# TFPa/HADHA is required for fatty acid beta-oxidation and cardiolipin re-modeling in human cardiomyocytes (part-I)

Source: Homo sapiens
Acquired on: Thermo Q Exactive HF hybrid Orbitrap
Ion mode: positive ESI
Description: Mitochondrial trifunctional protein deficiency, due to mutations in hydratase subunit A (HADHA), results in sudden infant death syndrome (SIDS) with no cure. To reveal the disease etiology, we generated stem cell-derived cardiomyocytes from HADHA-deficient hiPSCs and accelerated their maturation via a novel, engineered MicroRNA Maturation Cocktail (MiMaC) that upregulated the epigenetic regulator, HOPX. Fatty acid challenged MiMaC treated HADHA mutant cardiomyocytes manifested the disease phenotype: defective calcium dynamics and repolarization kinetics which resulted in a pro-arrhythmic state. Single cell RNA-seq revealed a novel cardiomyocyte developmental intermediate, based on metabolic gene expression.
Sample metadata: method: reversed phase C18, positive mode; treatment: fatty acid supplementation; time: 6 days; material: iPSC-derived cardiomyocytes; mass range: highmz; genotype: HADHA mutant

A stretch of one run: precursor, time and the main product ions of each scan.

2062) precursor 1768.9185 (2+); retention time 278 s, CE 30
{"peakList": [[86.096, 14], [125.000, 5], [146.982, 4], [184.073, 100], [542.492, 17], [543.495, 4], [666.485, 22], [703.579, 10], [725.555, 22], [1406.155, 7], [1428.125, 8]]}

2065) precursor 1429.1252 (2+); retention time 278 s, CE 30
{"peakList": [[86.096, 35], [146.982, 26], [198.089, 5], [542.490, 89], [543.494, 57], [666.483, 75], [667.487, 54], [725.557, 100], [726.559, 81], [1429.126, 37]]}

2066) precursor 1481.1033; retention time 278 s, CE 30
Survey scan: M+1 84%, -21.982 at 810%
{"peakList": [[71.073, 5], [86.096, 39], [146.982, 43], [184.074, 12], [198.089, 5], [304.205, 15], [542.491, 72], [595.468, 27], [666.483, 54], [719.464, 16], [725.556, 100], [778.534, 66]]}

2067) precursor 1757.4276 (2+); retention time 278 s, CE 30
{"peakList": [[86.097, 8], [184.073, 100], [703.576, 9], [1406.140, 8], [1407.149, 7]]}

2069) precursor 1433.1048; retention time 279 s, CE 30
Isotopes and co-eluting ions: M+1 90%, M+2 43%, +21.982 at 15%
{"peakList": [[86.096, 10], [125.000, 5], [184.073, 100], [703.574, 5], [730.538, 8]]}

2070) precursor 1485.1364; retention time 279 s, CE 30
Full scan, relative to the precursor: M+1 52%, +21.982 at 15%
{"peakList": [[86.097, 10], [125.000, 5], [184.073, 100], [703.575, 5], [782.571, 8]]}

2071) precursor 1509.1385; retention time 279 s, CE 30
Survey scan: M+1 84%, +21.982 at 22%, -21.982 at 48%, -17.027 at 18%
{"peakList": [[86.096, 13], [184.073, 100], [703.576, 4], [725.554, 4], [806.566, 10]]}

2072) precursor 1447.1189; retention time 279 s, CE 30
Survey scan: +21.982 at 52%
{"peakList": [[86.096, 9], [184.073, 100], [185.077, 6], [304.215, 9]]}

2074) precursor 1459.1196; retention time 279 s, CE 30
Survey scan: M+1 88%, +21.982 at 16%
{"peakList": [[86.096, 9], [125.000, 5], [184.073, 100], [703.575, 5], [756.553, 8]]}

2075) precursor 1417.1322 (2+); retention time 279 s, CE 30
{"peakList": [[86.097, 20], [104.107, 8], [184.073, 100], [198.089, 5], [304.210, 14], [542.491, 13], [666.482, 11], [725.556, 13], [726.556, 9], [1066.361, 6], [1429.107, 9]]}

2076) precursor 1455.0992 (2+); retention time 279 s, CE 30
{"peakList": [[86.097, 34], [146.982, 34], [184.073, 50], [185.076, 5], [304.229, 7], [542.490, 96], [543.494, 12], [569.451, 19], [595.470, 6], [666.483, 74], [667.480, 6], [693.446, 11], [725.556, 100], [726.556, 11], [752.519, 31], [778.532, 9], [1455.104, 28], [1481.107, 5]]}

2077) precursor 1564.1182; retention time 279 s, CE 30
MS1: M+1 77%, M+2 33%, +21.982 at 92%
{"peakList": [[86.096, 7], [184.074, 100], [239.716, 4], [304.188, 5], [304.223, 11], [710.987, 4], [741.261, 5]]}

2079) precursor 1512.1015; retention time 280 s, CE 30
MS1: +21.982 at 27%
{"peakList": [[86.097, 11], [125.000, 4], [184.073, 100], [185.076, 8], [304.211, 7], [542.488, 4], [725.556, 4], [756.550, 6], [757.550, 6]]}

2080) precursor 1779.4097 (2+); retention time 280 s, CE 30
{"peakList": [[86.096, 13], [91.366, 6], [146.981, 11], [298.580, 7], [304.208, 34], [542.492, 75], [543.495, 23], [666.486, 88], [667.485, 21], [712.130, 7], [725.557, 100], [726.551, 23], [886.675, 8], [1428.105, 33], [1429.111, 14], [1542.954, 7], [1842.773, 8], [3322.177, 8]]}

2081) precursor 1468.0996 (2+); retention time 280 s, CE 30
{"peakList": [[86.096, 7], [184.073, 100], [185.077, 6], [304.198, 6], [666.479, 6], [703.576, 6], [704.578, 7], [725.559, 11]]}

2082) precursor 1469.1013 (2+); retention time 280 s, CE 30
{"peakList": [[86.096, 10], [184.073, 100], [185.077, 5], [304.224, 13], [542.495, 12], [666.479, 5], [725.554, 12]]}

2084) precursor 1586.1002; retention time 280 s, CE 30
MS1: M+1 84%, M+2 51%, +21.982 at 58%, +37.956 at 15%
{"peakList": [[82.662, 6], [86.096, 30], [92.774, 6], [95.041, 7], [99.915, 6], [100.459, 6], [105.886, 6], [146.981, 27], [184.073, 8], [198.845, 6], [304.196, 28], [542.489, 77], [666.483, 66], [712.426, 8], [725.557, 100], [972.510, 7]]}

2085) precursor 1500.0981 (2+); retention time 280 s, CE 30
{"peakList": [[86.097, 17], [93.500, 10], [102.083, 12], [127.654, 10], [135.779, 9], [146.982, 9], [184.073, 82], [211.116, 10], [234.919, 12], [291.476, 10], [304.189, 30], [304.229, 21], [307.741, 9], [542.491, 75], [616.230, 10], [666.485, 73], [725.553, 100]]}

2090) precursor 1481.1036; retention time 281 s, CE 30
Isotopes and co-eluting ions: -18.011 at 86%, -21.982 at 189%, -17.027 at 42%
{"peakList": [[86.096, 39], [146.982, 59], [169.976, 6], [184.074, 26], [198.088, 7], [304.191, 26], [304.233, 11], [542.490, 98], [595.468, 34], [666.482, 73], [711.651, 11], [719.456, 12], [725.556, 100], [778.538, 55], [1330.981, 7], [1476.518, 7]]}

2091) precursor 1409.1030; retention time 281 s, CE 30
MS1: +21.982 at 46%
{"peakList": [[86.097, 9], [125.000, 4], [184.073, 100], [185.076, 7], [703.574, 5], [704.580, 4], [706.539, 6], [707.536, 5]]}

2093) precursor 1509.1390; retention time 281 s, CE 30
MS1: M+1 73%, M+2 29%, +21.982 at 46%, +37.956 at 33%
{"peakList": [[86.096, 12], [184.074, 100], [304.201, 9], [806.561, 14]]}

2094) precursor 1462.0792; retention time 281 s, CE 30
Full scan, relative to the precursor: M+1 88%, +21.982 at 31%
{"peakList": [[86.097, 9], [125.000, 6], [184.073, 100], [706.539, 6], [756.554, 8], [1462.099, 5]]}

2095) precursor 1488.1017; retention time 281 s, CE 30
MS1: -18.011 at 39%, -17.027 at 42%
{"peakList": [[86.096, 13], [125.000, 6], [184.073, 100], [185.076, 5], [304.208, 5], [542.489, 4], [707.540, 4], [725.554, 5]]}

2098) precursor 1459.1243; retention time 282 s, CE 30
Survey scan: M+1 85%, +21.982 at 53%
{"peakList": [[86.096, 13], [184.073, 100], [304.204, 14], [703.570, 8], [756.548, 4]]}

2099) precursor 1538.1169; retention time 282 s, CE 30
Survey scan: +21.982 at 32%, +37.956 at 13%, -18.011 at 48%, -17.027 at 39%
{"peakList": [[86.096, 14], [125.000, 6], [184.073, 100], [304.225, 6], [756.554, 10], [782.563, 8]]}

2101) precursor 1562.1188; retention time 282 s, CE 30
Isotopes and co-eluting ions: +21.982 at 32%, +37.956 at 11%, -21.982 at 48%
{"peakList": [[86.097, 17], [125.000, 6], [184.073, 100], [304.209, 7], [756.546, 10], [806.568, 10]]}

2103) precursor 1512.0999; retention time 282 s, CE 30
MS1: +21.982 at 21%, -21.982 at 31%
{"peakList": [[86.096, 11], [125.000, 5], [184.073, 100], [706.537, 7], [806.573, 7], [1512.115, 4]]}

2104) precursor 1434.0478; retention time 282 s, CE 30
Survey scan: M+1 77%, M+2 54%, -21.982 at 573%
{"peakList": [[86.096, 24], [146.982, 49], [184.074, 14], [304.189, 6], [304.229, 7], [523.471, 20], [545.456, 25], [669.445, 25], [713.160, 5], [728.519, 100], [1434.063, 20]]}

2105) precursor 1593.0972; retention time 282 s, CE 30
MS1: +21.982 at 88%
{"peakList": [[86.096, 13], [184.073, 100], [304.206, 21], [706.536, 20], [712.668, 6]]}

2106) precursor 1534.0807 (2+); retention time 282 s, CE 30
{"peakList": [[86.096, 39], [133.771, 20], [146.982, 100], [184.074, 22], [295.628, 20], [304.230, 39], [367.800, 19], [545.456, 26], [645.479, 40], [669.446, 33], [728.514, 85], [754.139, 21], [769.475, 25], [778.880, 19], [823.191, 21], [828.542, 75], [1534.078, 43], [2067.376, 22]]}

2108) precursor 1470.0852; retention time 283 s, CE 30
{"peakList": [[86.096, 11], [125.000, 6], [184.073, 100], [706.538, 15], [764.559, 10], [1470.076, 5]]}

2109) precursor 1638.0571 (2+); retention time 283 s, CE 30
{"peakList": [[86.096, 45], [134.963, 10], [146.982, 100], [184.074, 23], [258.545, 10], [304.222, 57], [403.408, 10], [545.452, 18], [568.507, 21], [628.131, 11], [669.443, 20], [692.493, 14], [728.516, 53], [729.517, 42], [751.569, 20], [1533.009, 13], [1574.204, 12], [1638.041, 60]]}

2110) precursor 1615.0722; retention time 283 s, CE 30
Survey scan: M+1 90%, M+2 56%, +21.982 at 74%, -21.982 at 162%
{"peakList": [[86.097, 21], [146.982, 50], [184.073, 44], [304.212, 31], [327.855, 5], [357.089, 6], [364.679, 5], [516.246, 5], [523.473, 8], [545.455, 24], [669.447, 29], [713.996, 6], [728.520, 100], [778.533, 5], [1153.267, 5], [1318.150, 6], [1542.814, 5], [1571.539, 5]]}

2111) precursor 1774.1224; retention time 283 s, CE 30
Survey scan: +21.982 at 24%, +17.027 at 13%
{"peakList": [[79.054, 7], [81.070, 12], [83.086, 7], [93.070, 9], [95.086, 11], [109.101, 7], [121.101, 8], [135.117, 4], [304.229, 4], [339.289, 41], [627.535, 100]]}

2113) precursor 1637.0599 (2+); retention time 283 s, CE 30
{"peakList": [[86.096, 30], [87.444, 8], [97.410, 7], [101.750, 7], [146.982, 100], [159.704, 9], [304.197, 44], [340.193, 9], [523.473, 15], [545.455, 41], [666.766, 10], [669.446, 33], [728.521, 90], [800.345, 9], [963.621, 10], [1611.140, 9]]}

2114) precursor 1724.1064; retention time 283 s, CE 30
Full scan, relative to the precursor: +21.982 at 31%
{"peakList": [[71.086, 9], [79.054, 5], [81.070, 16], [83.085, 10], [85.101, 5], [91.054, 10], [93.070, 11], [95.086, 23], [109.101, 13], [111.117, 5], [121.101, 11], [135.117, 5], [304.207, 14], [339.290, 33], [577.520, 100], [627.535, 74], [651.530, 32], [652.539, 25]]}

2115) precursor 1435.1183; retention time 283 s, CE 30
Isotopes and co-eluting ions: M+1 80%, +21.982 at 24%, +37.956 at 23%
{"peakList": [[86.097, 11], [125.000, 5], [146.981, 10], [184.073, 100], [304.208, 7], [706.534, 7], [728.521, 7]]}

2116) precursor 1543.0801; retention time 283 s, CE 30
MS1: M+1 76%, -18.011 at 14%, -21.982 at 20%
{"peakList": [[93.156, 7], [135.013, 6], [178.572, 6], [184.074, 100], [248.031, 7], [304.221, 27], [710.946, 7]]}

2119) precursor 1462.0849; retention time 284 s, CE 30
{"peakList": [[86.096, 8], [124.999, 6], [184.073, 100], [706.541, 12], [756.554, 13], [1462.084, 9]]}

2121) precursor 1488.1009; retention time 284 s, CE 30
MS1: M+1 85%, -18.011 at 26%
{"peakList": [[86.097, 8], [184.074, 100], [304.195, 5], [706.532, 12], [782.570, 11], [1488.083, 8]]}

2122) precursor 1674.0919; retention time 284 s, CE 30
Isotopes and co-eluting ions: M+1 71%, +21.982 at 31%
{"peakList": [[71.086, 23], [79.054, 12], [81.070, 24], [83.085, 17], [85.101, 18], [91.054, 17], [93.070, 13], [95.086, 30], [97.101, 7], [109.101, 20], [121.101, 7], [123.117, 7], [131.085, 7], [304.180, 7], [304.221, 23], [577.520, 100], [651.536, 72], [652.538, 59]]}

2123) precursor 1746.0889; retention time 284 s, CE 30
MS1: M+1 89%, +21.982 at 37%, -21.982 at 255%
{"peakList": [[207.998, 10], [283.019, 100], [304.212, 9], [649.519, 13], [859.532, 25], [909.548, 37]]}

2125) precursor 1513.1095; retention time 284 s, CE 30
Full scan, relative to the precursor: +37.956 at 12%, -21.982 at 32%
{"peakList": [[86.097, 7], [184.073, 100], [304.215, 19], [706.541, 5]]}

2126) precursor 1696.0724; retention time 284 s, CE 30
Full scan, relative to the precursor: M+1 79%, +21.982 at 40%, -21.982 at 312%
{"peakList": [[120.967, 10], [207.998, 24], [283.019, 100], [304.200, 12], [577.519, 14], [673.519, 5], [710.967, 5], [858.523, 5], [859.526, 74]]}

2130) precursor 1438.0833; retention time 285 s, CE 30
{"peakList": [[86.096, 8], [125.000, 5], [184.073, 100], [304.221, 7], [706.538, 6], [732.548, 6], [1438.071, 7]]}

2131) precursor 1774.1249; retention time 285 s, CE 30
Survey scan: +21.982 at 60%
{"peakList": [[76.749, 4], [79.054, 4], [81.070, 9], [93.070, 5], [95.086, 15], [109.101, 5], [121.101, 4], [168.749, 4], [283.019, 16], [304.204, 17], [339.289, 40], [627.533, 100], [999.775, 4], [1021.975, 4], [1062.430, 6]]}

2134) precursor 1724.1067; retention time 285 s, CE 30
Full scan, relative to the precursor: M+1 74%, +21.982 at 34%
{"peakList": [[71.086, 19], [79.054, 16], [81.070, 35], [83.085, 17], [85.101, 15], [91.054, 23], [93.070, 19], [95.086, 31], [97.101, 13], [105.070, 13], [107.085, 13], [109.101, 20], [339.289, 24], [341.303, 16], [577.519, 76], [627.534, 48], [651.535, 100], [652.538, 89]]}

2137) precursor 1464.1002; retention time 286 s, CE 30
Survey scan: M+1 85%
{"peakList": [[86.096, 8], [125.000, 5], [184.073, 100], [732.553, 15], [1464.097, 5]]}

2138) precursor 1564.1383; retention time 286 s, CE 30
{"peakList": [[86.096, 13], [184.073, 100], [185.076, 6], [304.212, 8], [833.577, 6]]}

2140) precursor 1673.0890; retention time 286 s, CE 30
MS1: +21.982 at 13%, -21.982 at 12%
{"peakList": [[81.070, 10], [83.085, 5], [85.101, 6], [86.096, 6], [93.070, 7], [95.085, 22], [97.101, 7], [105.070, 5], [109.101, 5], [184.074, 6], [211.894, 5], [234.458, 5], [304.226, 22], [320.476, 5], [577.521, 51], [651.534, 100], [652.539, 85], [653.541, 7]]}

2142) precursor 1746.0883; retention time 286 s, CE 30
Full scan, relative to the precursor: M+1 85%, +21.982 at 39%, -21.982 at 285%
{"peakList": [[120.966, 6], [207.998, 25], [283.019, 100], [304.191, 10], [649.515, 16], [673.512, 5], [858.519, 6], [859.526, 35], [909.542, 45]]}

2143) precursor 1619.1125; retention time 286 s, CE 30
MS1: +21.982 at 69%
{"peakList": [[86.096, 4], [184.073, 100], [304.190, 9], [304.232, 5], [714.008, 4], [732.549, 18]]}

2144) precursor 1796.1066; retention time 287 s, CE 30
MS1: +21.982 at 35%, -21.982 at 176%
{"peakList": [[203.053, 5], [265.007, 5], [283.019, 100], [284.022, 9], [341.305, 5], [627.529, 6], [649.517, 15], [650.518, 11], [909.547, 39], [910.550, 37]]}

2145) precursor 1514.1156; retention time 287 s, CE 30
{"peakList": [[86.097, 13], [125.000, 7], [184.073, 100], [732.554, 8], [782.569, 8]]}

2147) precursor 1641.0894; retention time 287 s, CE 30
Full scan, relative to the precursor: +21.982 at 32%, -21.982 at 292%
{"peakList": [[86.096, 17], [126.624, 5], [129.697, 5], [146.982, 63], [162.278, 6], [177.620, 5], [184.074, 10], [228.335, 5], [246.352, 5], [280.318, 5], [304.225, 22], [324.237, 5], [549.488, 20], [571.467, 27], [695.461, 30], [714.044, 6], [754.534, 100], [990.070, 5]]}

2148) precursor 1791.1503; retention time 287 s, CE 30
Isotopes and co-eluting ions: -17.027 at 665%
{"peakList": [[71.085, 8], [79.054, 4], [81.070, 13], [85.101, 8], [91.054, 14], [95.086, 16], [105.070, 5], [119.085, 10], [304.192, 10], [341.306, 40], [342.308, 11], [627.534, 100], [628.539, 72]]}

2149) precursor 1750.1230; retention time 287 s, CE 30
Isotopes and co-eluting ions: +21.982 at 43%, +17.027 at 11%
{"peakList": [[79.054, 10], [81.070, 31], [83.086, 16], [91.054, 8], [93.070, 9], [95.086, 30], [97.101, 15], [109.101, 16], [121.101, 11], [135.117, 13], [265.252, 6], [304.215, 12], [341.305, 38], [342.309, 10], [603.534, 100], [604.538, 75], [627.535, 70], [628.539, 50]]}

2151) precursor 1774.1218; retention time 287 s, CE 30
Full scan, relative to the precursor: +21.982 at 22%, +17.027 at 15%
{"peakList": [[71.086, 15], [79.054, 11], [81.070, 21], [83.085, 9], [85.101, 13], [91.054, 22], [93.070, 11], [95.086, 26], [97.101, 8], [105.070, 13], [109.101, 12], [119.086, 15], [133.101, 10], [203.179, 10], [341.305, 65], [342.308, 18], [627.534, 100], [628.537, 74]]}

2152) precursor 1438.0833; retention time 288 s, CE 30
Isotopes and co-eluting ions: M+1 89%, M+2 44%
{"peakList": [[86.096, 6], [184.073, 100], [304.191, 6], [304.229, 6], [706.538, 7], [732.549, 15]]}

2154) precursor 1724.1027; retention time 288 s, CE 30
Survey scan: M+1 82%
{"peakList": [[71.086, 12], [79.054, 9], [81.070, 18], [83.086, 9], [85.101, 14], [91.054, 20], [93.070, 11], [95.085, 24], [97.101, 8], [105.070, 11], [109.101, 14], [117.070, 8], [119.085, 9], [341.304, 26], [577.519, 47], [627.535, 35], [651.534, 100], [652.538, 91]]}

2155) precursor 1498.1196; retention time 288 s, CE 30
{"peakList": [[86.097, 9], [125.000, 5], [184.073, 100], [304.222, 12], [713.850, 5], [732.553, 9], [766.569, 12]]}

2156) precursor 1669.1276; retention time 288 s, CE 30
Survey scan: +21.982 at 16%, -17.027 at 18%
{"peakList": [[86.096, 10], [125.000, 6], [184.073, 100], [185.076, 6], [782.566, 9], [783.575, 9]]}

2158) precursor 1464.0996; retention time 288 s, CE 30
{"peakList": [[86.096, 9], [125.000, 5], [184.073, 100], [732.553, 26], [1464.099, 8]]}

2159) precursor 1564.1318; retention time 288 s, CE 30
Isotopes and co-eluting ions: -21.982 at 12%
{"peakList": [[86.096, 12], [125.000, 6], [184.073, 100], [185.077, 6], [782.568, 7], [783.572, 7]]}

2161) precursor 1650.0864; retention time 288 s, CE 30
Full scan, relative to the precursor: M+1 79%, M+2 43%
{"peakList": [[76.594, 7], [82.265, 7], [95.086, 13], [109.101, 9], [260.001, 7], [299.159, 8], [304.187, 16], [304.229, 29], [577.520, 100], [578.522, 73], [712.733, 16], [772.687, 8]]}

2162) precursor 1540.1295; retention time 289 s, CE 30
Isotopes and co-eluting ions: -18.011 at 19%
{"peakList": [[86.096, 9], [125.000, 7], [184.073, 100], [304.217, 8], [732.550, 8], [758.578, 4], [808.579, 9], [1540.110, 6]]}

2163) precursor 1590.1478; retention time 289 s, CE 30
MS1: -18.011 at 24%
{"peakList": [[86.096, 13], [125.000, 4], [184.073, 100], [185.077, 7], [304.218, 13]]}

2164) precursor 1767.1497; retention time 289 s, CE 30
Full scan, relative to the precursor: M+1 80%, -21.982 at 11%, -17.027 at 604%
{"peakList": [[81.070, 9], [95.085, 8], [103.898, 7], [106.522, 7], [119.085, 7], [120.352, 6], [148.292, 7], [203.131, 7], [225.745, 6], [304.215, 38], [341.306, 14], [421.157, 8], [451.080, 7], [603.536, 100], [627.537, 61], [710.949, 12], [1354.936, 8]]}

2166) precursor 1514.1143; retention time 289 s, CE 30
{"peakList": [[86.096, 10], [125.000, 5], [184.073, 100], [732.554, 9], [782.569, 9], [1514.114, 4]]}

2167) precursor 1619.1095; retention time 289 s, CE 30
{"peakList": [[86.096, 7], [184.073, 100], [304.204, 5], [732.554, 21]]}

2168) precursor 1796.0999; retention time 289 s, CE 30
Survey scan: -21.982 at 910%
{"peakList": [[203.053, 5], [265.010, 5], [283.019, 100], [304.203, 8], [341.305, 5], [627.535, 10], [649.516, 23], [909.544, 91]]}

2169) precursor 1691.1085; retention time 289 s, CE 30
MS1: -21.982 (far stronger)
{"peakList": [[86.096, 29], [146.982, 63], [184.073, 8], [304.217, 22], [313.274, 6], [337.048, 4], [621.487, 75], [622.489, 48], [710.935, 6], [745.480, 47], [746.482, 31], [750.883, 4], [804.552, 99], [805.553, 100], [848.403, 6], [1153.234, 5]]}

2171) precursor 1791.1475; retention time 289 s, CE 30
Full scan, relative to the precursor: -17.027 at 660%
{"peakList": [[71.086, 8], [79.054, 9], [81.070, 15], [83.086, 7], [85.101, 10], [91.054, 16], [93.070, 9], [95.085, 22], [105.070, 7], [109.101, 10], [119.085, 12], [133.101, 7], [203.179, 9], [304.200, 11], [341.305, 63], [342.309, 19], [627.535, 100], [628.537, 76]]}

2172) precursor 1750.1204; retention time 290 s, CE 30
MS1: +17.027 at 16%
{"peakList": [[71.086, 6], [79.054, 5], [81.070, 14], [83.085, 9], [91.054, 5], [93.070, 6], [95.086, 15], [97.101, 7], [109.101, 8], [119.086, 4], [121.101, 7], [203.180, 6], [265.253, 5], [304.212, 6], [339.289, 5], [341.305, 23], [603.534, 100], [627.534, 67]]}
